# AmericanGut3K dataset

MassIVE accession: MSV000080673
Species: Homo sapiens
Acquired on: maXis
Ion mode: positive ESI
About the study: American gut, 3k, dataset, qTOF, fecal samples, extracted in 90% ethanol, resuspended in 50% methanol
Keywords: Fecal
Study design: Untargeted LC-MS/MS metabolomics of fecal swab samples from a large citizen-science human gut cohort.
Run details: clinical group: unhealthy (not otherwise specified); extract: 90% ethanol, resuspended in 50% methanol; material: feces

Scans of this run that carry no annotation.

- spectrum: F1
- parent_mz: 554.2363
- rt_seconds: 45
120.0824 (166)
166.0860 (278)
192.0669 (314)
201.1422 (109)
227.1053 (563)
323.1183 (162)
328.1422 (122)
335.1250 (351)
353.1377 (212)
371.1458 (1000)
372.1505 (367)
387.1035 (126)
528.0945 (116)
538.2213 (132)
$$$$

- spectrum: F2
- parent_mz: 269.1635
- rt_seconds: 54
110.0710 (1000)
123.0428 (106)
138.0665 (164)
149.0103 (233)
156.0730 (75)
160.0799 (71)
177.0077 (123)
178.1357 (98)
195.0188 (188)
217.8724 (69)
223.1543 (88)
224.1531 (75)
251.1504 (90)
252.1220 (73)
$$$$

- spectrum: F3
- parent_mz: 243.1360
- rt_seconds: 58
86.0974 (673)
96.0694 (136)
121.0643 (1000)
130.0957 (146)
132.0964 (186)
141.1424 (116)
187.1054 (116)
196.1132 (166)
197.1316 (211)
198.1481 (116)
221.0983 (126)
224.1242 (206)
227.1005 (261)
241.1240 (121)
$$$$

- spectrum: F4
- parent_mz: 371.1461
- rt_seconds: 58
162.0573 (208)
180.1147 (80)
183.1161 (158)
192.0622 (285)
208.0669 (101)
227.1033 (1000)
228.1044 (106)
242.1062 (149)
292.1515 (109)
323.1263 (165)
324.1264 (94)
335.1196 (134)
353.1372 (394)
371.1428 (134)
$$$$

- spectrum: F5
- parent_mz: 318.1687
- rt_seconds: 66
86.0966 (423)
87.0530 (108)
87.0993 (129)
143.1195 (340)
155.1196 (117)
156.0997 (134)
171.1126 (115)
173.1312 (153)
200.1391 (144)
201.1238 (1000)
202.1263 (202)
229.1183 (480)
302.1611 (113)
318.1714 (183)
$$$$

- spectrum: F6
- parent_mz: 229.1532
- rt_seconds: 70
86.0952 (460)
98.0631 (680)
110.0719 (480)
112.0795 (480)
120.0265 (680)
148.1095 (560)
149.0630 (420)
151.1493 (500)
166.1137 (1000)
167.1573 (460)
176.9788 (480)
181.9499 (440)
200.1366 (560)
208.9064 (500)
$$$$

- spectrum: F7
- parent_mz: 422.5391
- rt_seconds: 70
120.0881 (760)
131.0010 (820)
143.0367 (760)
149.0139 (740)
167.0244 (680)
173.1254 (660)
201.0907 (640)
225.0758 (740)
239.1089 (680)
262.1955 (700)
275.1473 (740)
282.9559 (760)
377.0350 (1000)
397.0276 (960)
$$$$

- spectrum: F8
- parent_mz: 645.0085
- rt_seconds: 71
184.1010 (424)
214.0965 (500)
229.1178 (697)
260.0073 (439)
260.2120 (652)
265.0563 (424)
328.0712 (652)
329.1840 (546)
355.1320 (455)
371.9903 (424)
410.4750 (546)
413.0614 (455)
549.9440 (439)
645.0112 (1000)
$$$$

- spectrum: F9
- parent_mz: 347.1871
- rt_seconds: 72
120.0644 (199)
185.1641 (282)
186.1119 (404)
201.1237 (1000)
204.1264 (202)
213.1600 (160)
216.1042 (311)
229.1169 (593)
243.1463 (189)
293.1471 (689)
311.1629 (340)
329.1753 (247)
330.1692 (304)
347.1920 (186)
$$$$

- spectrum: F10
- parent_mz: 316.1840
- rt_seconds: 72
86.0963 (239)
116.0716 (136)
156.1030 (124)
173.1255 (134)
186.0922 (112)
186.1131 (143)
197.1260 (148)
200.1416 (103)
201.1216 (1000)
213.1588 (91)
218.1289 (115)
228.1319 (197)
229.1192 (314)
316.1819 (173)
$$$$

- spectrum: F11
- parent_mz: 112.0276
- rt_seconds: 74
80.0146 (89)
82.9814 (74)
83.9620 (70)
84.0179 (103)
88.0171 (89)
93.0205 (782)
94.0307 (70)
97.0279 (101)
99.0206 (815)
100.0225 (77)
102.0246 (96)
103.0222 (192)
107.0189 (89)
112.0275 (1000)
$$$$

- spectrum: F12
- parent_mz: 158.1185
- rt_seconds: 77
84.0821 (110)
86.0628 (113)
98.0965 (86)
99.0218 (83)
106.9922 (220)
112.0291 (1000)
112.0544 (138)
113.0371 (92)
121.0340 (229)
141.0029 (76)
158.1209 (287)
$$$$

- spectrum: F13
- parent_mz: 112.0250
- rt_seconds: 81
84.0168 (287)
90.0158 (116)
93.0208 (1000)
93.0740 (43)
94.0385 (94)
99.0207 (552)
100.9921 (96)
102.0253 (152)
106.0264 (154)
112.0283 (701)
$$$$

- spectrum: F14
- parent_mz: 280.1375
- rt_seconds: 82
116.0700 (802)
119.0480 (58)
121.0640 (51)
136.0749 (1000)
137.0782 (133)
262.1058 (68)
280.1402 (110)
$$$$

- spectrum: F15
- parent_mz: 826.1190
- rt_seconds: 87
147.0610 (57)
188.0697 (97)
190.0789 (78)
205.1033 (193)
291.9383 (55)
353.9595 (82)
502.5457 (58)
527.2416 (58)
540.0043 (203)
599.2147 (68)
622.0336 (1000)
623.0271 (62)
722.0020 (55)
733.1219 (62)
$$$$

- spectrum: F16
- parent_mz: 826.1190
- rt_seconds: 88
146.0641 (49)
188.0730 (343)
189.0834 (52)
205.0961 (245)
362.1475 (44)
393.9680 (63)
455.1468 (45)
531.1680 (42)
562.5616 (42)
622.0272 (1000)
623.0364 (114)
624.0104 (54)
643.8168 (43)
679.1028 (44)
$$$$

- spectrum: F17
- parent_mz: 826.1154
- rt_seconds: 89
146.0602 (115)
188.0705 (433)
205.0962 (268)
206.1019 (39)
227.9250 (47)
246.9167 (55)
287.9569 (54)
413.9807 (54)
443.2280 (45)
540.0065 (86)
558.0095 (39)
622.0269 (1000)
622.9802 (50)
623.0361 (110)
$$$$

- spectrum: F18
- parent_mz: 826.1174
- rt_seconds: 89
146.0604 (60)
159.0929 (50)
188.0703 (153)
189.0743 (45)
205.0964 (344)
206.0997 (58)
394.1113 (49)
477.9897 (55)
540.0036 (147)
559.0141 (57)
621.9359 (83)
622.0292 (1000)
623.0254 (123)
624.0416 (44)
$$$$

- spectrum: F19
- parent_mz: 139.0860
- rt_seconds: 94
80.0497 (66)
84.0798 (117)
97.9868 (42)
109.0766 (49)
116.0974 (53)
116.9633 (64)
121.0694 (36)
122.0259 (85)
136.0389 (34)
139.0874 (1000)
$$$$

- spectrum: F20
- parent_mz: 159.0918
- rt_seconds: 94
86.0610 (176)
87.0668 (104)
93.0151 (68)
102.0268 (73)
112.0291 (661)
115.0193 (119)
118.0669 (68)
118.0870 (70)
121.0304 (64)
124.9993 (86)
131.9750 (130)
132.0828 (163)
146.9604 (66)
159.0935 (1000)
$$$$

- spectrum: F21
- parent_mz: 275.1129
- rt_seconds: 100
86.0956 (168)
116.0580 (48)
118.0855 (48)
126.0918 (59)
129.0723 (50)
129.1008 (85)
132.1008 (55)
157.0943 (120)
158.0997 (61)
159.0697 (55)
192.0257 (66)
232.0520 (55)
251.1035 (50)
275.1106 (1000)
$$$$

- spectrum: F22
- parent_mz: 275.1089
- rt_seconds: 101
84.0445 (66)
84.0823 (70)
110.0219 (70)
116.0654 (70)
118.0890 (92)
129.1015 (306)
133.0856 (68)
135.1150 (70)
157.0957 (184)
196.0589 (83)
236.0985 (70)
258.1332 (70)
259.1147 (74)
275.1080 (1000)
$$$$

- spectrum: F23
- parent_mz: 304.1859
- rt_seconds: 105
86.0990 (159)
88.0380 (103)
110.0692 (221)
114.0908 (154)
133.0494 (89)
136.0778 (112)
156.0782 (98)
159.1136 (1000)
173.0970 (94)
187.1083 (508)
188.1132 (112)
217.1334 (103)
245.1300 (208)
246.1314 (114)
$$$$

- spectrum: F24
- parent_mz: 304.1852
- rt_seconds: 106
110.0696 (97)
114.0946 (76)
137.0268 (60)
159.0811 (70)
159.1123 (1000)
185.1645 (87)
187.1075 (319)
205.1271 (57)
213.1592 (124)
217.1314 (135)
217.1542 (93)
243.0908 (67)
245.1332 (83)
295.1063 (72)
$$$$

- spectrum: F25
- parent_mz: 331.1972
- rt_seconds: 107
88.0427 (153)
141.1039 (100)
169.1022 (438)
185.1621 (160)
186.1232 (1000)
187.1065 (545)
213.1588 (558)
214.1179 (689)
215.0984 (105)
297.1478 (110)
298.1477 (96)
314.1831 (146)
315.1741 (108)
331.1960 (153)
$$$$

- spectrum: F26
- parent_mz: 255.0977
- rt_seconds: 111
89.0595 (354)
133.0854 (308)
164.0704 (46)
177.1117 (92)
191.0804 (54)
239.1495 (1000)
240.1530 (42)
255.0963 (37)
$$$$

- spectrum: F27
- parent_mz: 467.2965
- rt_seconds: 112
86.0957 (134)
116.0694 (205)
136.0733 (31)
229.1555 (1000)
230.1571 (207)
231.1693 (127)
244.0907 (35)
340.1222 (32)
$$$$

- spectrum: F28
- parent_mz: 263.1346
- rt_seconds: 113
261.1304 (1000)
263.1369 (299)
$$$$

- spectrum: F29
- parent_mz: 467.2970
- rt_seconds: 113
86.0975 (50)
116.0721 (175)
229.1544 (1000)
230.1575 (126)
231.1579 (37)
231.1761 (39)
465.2009 (33)
$$$$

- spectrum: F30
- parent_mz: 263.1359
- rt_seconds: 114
159.0903 (38)
245.0921 (78)
261.1310 (1000)
263.1381 (266)
$$$$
